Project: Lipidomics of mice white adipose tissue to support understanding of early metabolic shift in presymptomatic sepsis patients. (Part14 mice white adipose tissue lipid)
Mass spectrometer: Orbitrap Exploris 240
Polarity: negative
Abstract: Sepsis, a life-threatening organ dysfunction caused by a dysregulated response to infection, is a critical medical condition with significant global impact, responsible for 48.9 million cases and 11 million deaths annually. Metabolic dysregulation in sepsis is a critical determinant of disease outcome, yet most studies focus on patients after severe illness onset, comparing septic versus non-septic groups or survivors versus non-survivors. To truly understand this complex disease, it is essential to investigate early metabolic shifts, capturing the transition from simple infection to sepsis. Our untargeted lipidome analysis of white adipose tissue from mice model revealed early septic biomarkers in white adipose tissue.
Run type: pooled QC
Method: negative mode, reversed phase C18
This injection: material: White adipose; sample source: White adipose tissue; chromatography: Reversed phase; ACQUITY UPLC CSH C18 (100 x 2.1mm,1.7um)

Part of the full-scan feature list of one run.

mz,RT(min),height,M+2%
1427.113,14.23,8.5e5,-
1424.250,14.23,5.6e5,-
463.114,14.23,4.0e5,-
1428.326,14.23,3.9e5,78
872.638,14.23,3.7e5,-
818.158,14.23,3.6e5,-
1205.071,14.23,3.2e5,-
1412.213,14.25,1.9e6,-
1420.246,14.25,1.1e6,87
1410.216,14.25,1.1e6,-
1352.319,14.25,7.8e5,71
888.669,14.25,5.1e5,-
817.157,14.25,3.8e5,-
1464.205,14.25,3.3e5,-
1242.236,14.25,2.9e5,104
872.684,14.26,9.4e5,17
595.099,14.26,6.0e5,-
596.101,14.26,4.2e5,-
1181.174,14.26,3.1e5,-
1444.248,14.27,8.8e5,100
1431.119,14.27,7.9e5,-
1285.193,14.27,6.8e5,-
1443.247,14.27,5.8e5,-
1325.203,14.27,5.8e5,-
1329.194,14.27,4.4e5,50
1283.194,14.27,4.1e5,-
893.155,14.28,2.2e6,74
1145.204,14.28,9.1e5,35
1361.207,14.28,8.7e5,-
1143.206,14.28,8.3e5,-
804.106,14.28,6.2e5,-
938.685,14.28,3.0e5,-
1315.195,14.28,2.9e5,-
1472.346,14.28,2.8e5,-
749.587,14.30,1.4e6,17
1257.288,14.30,1.1e6,97
1270.176,14.30,7.4e5,49
1257.150,14.30,4.8e5,-
1185.326,14.30,4.5e5,86
1286.240,14.30,4.1e5,-
1256.146,14.30,3.3e5,-
1481.141,14.30,2.9e5,-
1276.212,14.31,7.2e5,-
1258.152,14.31,7.1e5,92
1307.277,14.33,1.1e6,-
700.602,14.33,6.3e5,37
710.631,14.34,2.1e6,13
1356.285,14.34,4.3e5,-
1345.161,14.36,8.0e5,76
682.591,14.37,9.7e5,36
709.610,14.37,6.6e5,-
1384.278,14.37,4.3e5,96
914.686,14.37,3.4e5,-
1383.279,14.37,3.1e5,-
722.630,14.38,2.3e6,17
1421.171,14.38,7.5e5,-
712.601,14.38,7.5e5,41
739.621,14.38,3.4e5,-
790.617,14.38,2.9e5,-
856.688,14.39,1.1e6,21
666.604,14.40,1.7e6,14
1373.159,14.40,4.9e5,40
1343.160,14.40,4.8e5,-
1357.282,14.40,4.4e5,54
1426.172,14.40,3.9e5,-
656.575,14.40,3.6e5,-
1435.217,14.40,3.4e5,-
1280.283,14.40,3.1e5,88
696.614,14.41,1.1e6,-
1225.225,14.41,6.2e5,-
861.705,14.41,3.5e5,-
686.586,14.41,3.3e5,-
1487.229,14.42,8.3e5,-
1302.245,14.42,6.2e5,79
1463.205,14.42,5.6e5,-
1090.124,14.42,4.0e5,-
1227.220,14.42,3.8e5,-
1223.224,14.42,3.2e5,-
1270.230,14.42,2.9e5,-
1460.202,14.43,2.0e6,-
1445.246,14.43,8.6e5,-
877.143,14.43,5.0e5,-
1194.229,14.43,4.2e5,-
1496.263,14.43,4.1e5,-
1432.112,14.43,3.9e5,-
1494.263,14.43,3.8e5,-
1343.261,14.43,3.7e5,-
965.194,14.44,1.8e6,80
1477.206,14.44,1.3e6,-
299.043,14.44,8.8e5,-
1359.188,14.44,5.3e5,-
803.197,14.44,4.5e5,60
1404.228,14.44,3.6e5,-
288.936,14.44,3.4e5,-
508.876,14.44,3.1e5,-
349.592,14.44,3.0e5,-
1481.206,14.44,2.8e5,-
1100.272,14.45,3.0e6,52
1233.256,14.45,2.6e6,-
1099.273,14.45,2.4e6,-
1463.332,14.45,2.0e6,-
203.087,14.45,1.5e6,-
1396.574,14.45,1.5e6,-
1174.292,14.45,1.4e6,77
298.046,14.45,1.2e6,-
1421.346,14.45,1.2e6,-
1396.529,14.45,1.1e6,-
1396.122,14.45,1.1e6,-
1173.289,14.45,1.1e6,-
1025.251,14.45,9.9e5,87
1395.574,14.45,9.8e5,-
877.215,14.45,8.4e5,64
875.143,14.45,8.0e5,-
1443.242,14.45,8.0e5,-
1254.214,14.45,7.7e5,-
1399.569,14.45,6.8e5,-
1264.140,14.45,5.8e5,69
325.184,14.45,5.7e5,-
1451.266,14.45,5.2e5,-
203.074,14.45,5.0e5,-
349.343,14.45,4.4e5,-
206.997,14.45,4.3e5,-
514.893,14.45,3.4e5,-
446.905,14.45,3.3e5,-
1408.323,14.45,3.3e5,-
226.966,14.45,3.1e5,-
349.094,14.45,2.8e5,-
1457.202,14.46,1.5e6,-
242.943,14.46,1.1e6,-
1462.204,14.46,9.6e5,-
1344.263,14.46,3.1e5,-
362.941,14.46,2.9e5,-
1342.264,14.47,8.4e5,-
1479.204,14.47,7.9e5,-
1474.209,14.47,7.5e5,-
1495.274,14.47,4.0e5,-
1497.263,14.47,3.1e5,-
1476.209,14.48,1.3e6,-
1488.223,14.48,7.6e5,-
1426.336,14.48,5.7e5,71
1485.234,14.50,8.9e5,-
1484.235,14.50,5.7e5,-
1347.159,14.53,3.5e5,-
1285.193,14.54,1.5e6,60
1361.208,14.54,1.2e6,-
1283.194,14.54,8.6e5,-
1384.111,14.54,5.2e5,55
1382.111,14.54,3.0e5,-
1313.202,14.55,7.9e5,40
694.635,14.55,3.0e5,-
1377.246,14.56,2.8e5,-
1163.163,14.58,9.2e5,-
1331.305,14.58,7.1e5,-
1332.172,14.58,7.1e5,85
1350.232,14.58,6.4e5,-
724.646,14.58,5.1e5,-
1119.210,14.58,3.1e5,-
1260.345,14.59,4.6e5,73
1425.339,14.59,4.5e5,-
1330.172,14.59,4.1e5,-
1360.266,14.59,4.0e5,-
738.661,14.59,3.5e5,-
1259.343,14.59,3.2e5,-
1025.162,14.60,1.2e6,-
1342.193,14.60,1.0e6,88
1381.304,14.60,6.9e5,-
1097.201,14.61,2.7e6,98
1026.162,14.61,1.3e6,56
1301.243,14.61,6.4e5,-
1341.191,14.61,5.0e5,-
1225.226,14.63,7.1e5,70
1223.228,14.63,4.8e5,-
736.646,14.63,3.2e5,-
680.619,14.66,1.1e6,-
710.630,14.66,8.3e5,22
1495.359,14.66,3.1e5,-
1486.354,14.67,3.0e6,-
240.059,14.67,2.8e6,-
241.056,14.67,2.1e6,-
387.097,14.67,1.4e6,23
298.047,14.67,1.1e6,-
299.043,14.67,8.3e5,-
1101.272,14.67,7.5e5,42
1247.306,14.67,7.2e5,-
1099.273,14.67,6.1e5,-
1469.124,14.67,5.6e5,-
378.918,14.67,5.2e5,-
226.966,14.67,3.1e5,-
206.997,14.67,3.0e5,-
202.079,14.68,2.9e6,-
1174.290,14.68,2.8e6,65
1173.289,14.68,2.0e6,-
1223.131,14.68,9.3e5,-
203.087,14.68,9.2e5,-
952.234,14.68,7.7e5,41
951.233,14.68,7.7e5,-
1313.183,14.68,6.9e5,-
877.214,14.68,6.7e5,92
1025.251,14.68,5.3e5,-
1474.117,14.68,3.5e5,-
203.074,14.69,3.4e5,-
1344.264,14.70,3.1e5,-
916.700,14.71,5.8e5,18
1375.246,14.73,4.5e5,75
1453.262,14.75,4.9e5,45
1298.170,14.75,3.0e5,68
1312.198,14.76,6.8e5,-
1434.211,14.76,4.2e5,-
1499.159,14.77,5.0e5,-
1173.289,14.80,9.3e5,103
567.088,14.80,3.5e5,27
1278.300,14.81,3.6e5,76
1416.225,14.82,1.1e6,78
1225.226,14.82,8.3e5,59
1301.245,14.82,7.9e5,-
1414.228,14.82,6.0e5,-
1223.228,14.82,5.8e5,-
1296.223,14.82,4.1e5,39
1097.201,14.83,3.0e6,-
1087.128,14.83,1.6e6,35
875.145,14.83,9.8e5,73
803.105,14.83,8.3e5,69
1285.194,14.83,7.4e5,69
1405.327,14.83,4.9e5,-
1313.205,14.83,4.6e5,-
1424.251,14.83,4.4e5,-
1283.194,14.83,4.3e5,-
1406.197,14.83,4.2e5,103
893.155,14.83,3.3e5,-
1085.128,14.84,1.4e6,-
1027.161,14.84,1.1e6,33
1175.179,14.84,1.1e6,-
1439.192,14.84,9.4e5,-
1179.177,14.84,5.6e5,29
894.156,14.84,3.3e5,-
1455.321,14.85,5.3e5,-
995.077,14.85,2.9e5,94
225.025,14.88,2.8e6,-
240.058,14.88,9.0e5,-
1248.307,14.88,8.0e5,80
298.047,14.88,6.6e5,-
1254.216,14.88,6.6e5,-
241.056,14.88,6.5e5,-
951.233,14.88,6.0e5,89
1247.307,14.88,5.8e5,-
299.044,14.88,5.2e5,-
1025.253,14.88,4.9e5,93
1321.328,14.88,3.2e5,-
1487.289,14.89,4.5e5,-
1337.268,14.90,3.0e6,-
694.635,14.90,1.5e6,14
684.606,14.90,3.1e5,40
1444.183,14.91,4.7e5,-
1375.247,14.94,3.6e5,67
1224.228,14.95,3.3e5,105
1241.277,14.95,2.9e5,94
1165.260,14.95,2.9e5,50
461.116,14.96,6.8e5,24
206.973,14.96,5.8e5,-
1301.245,14.96,3.9e5,-
1380.226,14.99,4.1e5,100
1372.198,14.99,4.0e5,-
1373.179,14.99,2.9e5,-
743.139,15.05,1.9e6,55
313.078,15.06,2.9e6,14
224.027,15.06,2.3e6,6
297.047,15.06,2.0e6,-
225.025,15.06,1.7e6,-
1277.301,15.06,7.1e5,-
240.059,15.06,4.5e5,-
1321.330,15.06,3.8e5,-
965.194,15.06,3.8e5,-
1101.272,15.06,3.5e5,41
1249.309,15.06,2.8e5,40
1025.252,15.07,4.7e5,80
298.047,15.07,4.0e5,-
241.056,15.07,3.9e5,-
1099.273,15.07,3.3e5,-
967.194,15.10,3.1e5,-
1447.965,15.22,1.3e6,44
1469.947,15.22,3.3e5,48
239.060,15.25,2.8e6,-
313.078,15.25,1.9e6,13
224.027,15.25,1.5e6,7
297.047,15.25,1.2e6,-
225.025,15.25,1.1e6,-
1025.162,15.25,5.4e5,98
240.059,15.25,3.9e5,-
1100.270,15.25,3.2e5,-
239.060,15.42,1.7e6,-
224.027,15.42,8.1e5,5
297.047,15.42,7.3e5,-
225.025,15.42,6.5e5,-
1449.980,15.44,5.9e5,43
297.047,15.57,4.5e5,-
224.027,15.58,4.7e5,-
225.025,15.58,3.7e5,-
1451.996,15.66,3.1e5,41
224.027,15.72,2.9e5,-
223.028,15.73,2.4e6,-
223.028,15.86,1.6e6,-
261.892,18.70,3.0e5,-
306.919,20.95,3.2e5,-
578.869,21.00,2.8e5,-
249.978,21.01,7.7e5,-
225.897,21.01,5.7e5,-
371.901,21.01,4.8e5,-
439.888,21.01,4.1e5,-
215.868,21.01,4.0e5,-
643.850,21.01,3.4e5,-
239.949,21.01,3.4e5,-
575.863,21.01,3.0e5,-
343.995,21.01,2.8e5,-
235.926,21.02,1.3e6,-
202.079,21.02,1.0e6,-
203.087,21.02,3.5e5,-
634.890,21.02,3.1e5,26
248.960,21.03,1.8e6,-
316.948,21.03,1.7e6,3
452.923,21.03,1.4e6,-
384.935,21.03,1.3e6,3
520.910,21.03,1.2e6,4
588.897,21.03,1.2e6,-
226.966,21.03,9.3e5,-
294.953,21.03,7.9e5,17
656.885,21.03,7.5e5,-
724.872,21.03,5.2e5,-
718.854,21.03,5.1e5,10
566.903,21.03,4.6e5,14
604.871,21.03,4.5e5,-
792.859,21.03,4.2e5,-
672.859,21.03,3.5e5,-
498.915,21.03,3.5e5,13
740.846,21.03,3.4e5,-
536.884,21.03,3.4e5,-
808.833,21.03,3.1e5,20
362.941,21.04,1.1e6,16
650.867,21.04,5.0e5,-
310.931,21.04,4.1e5,-
430.928,21.04,4.1e5,13
786.841,21.04,3.8e5,-
468.897,21.04,3.4e5,-
854.829,21.04,3.0e5,-
582.880,21.05,6.3e5,-
446.905,21.05,4.4e5,-
514.893,21.06,5.0e5,-
378.918,21.07,5.9e5,-
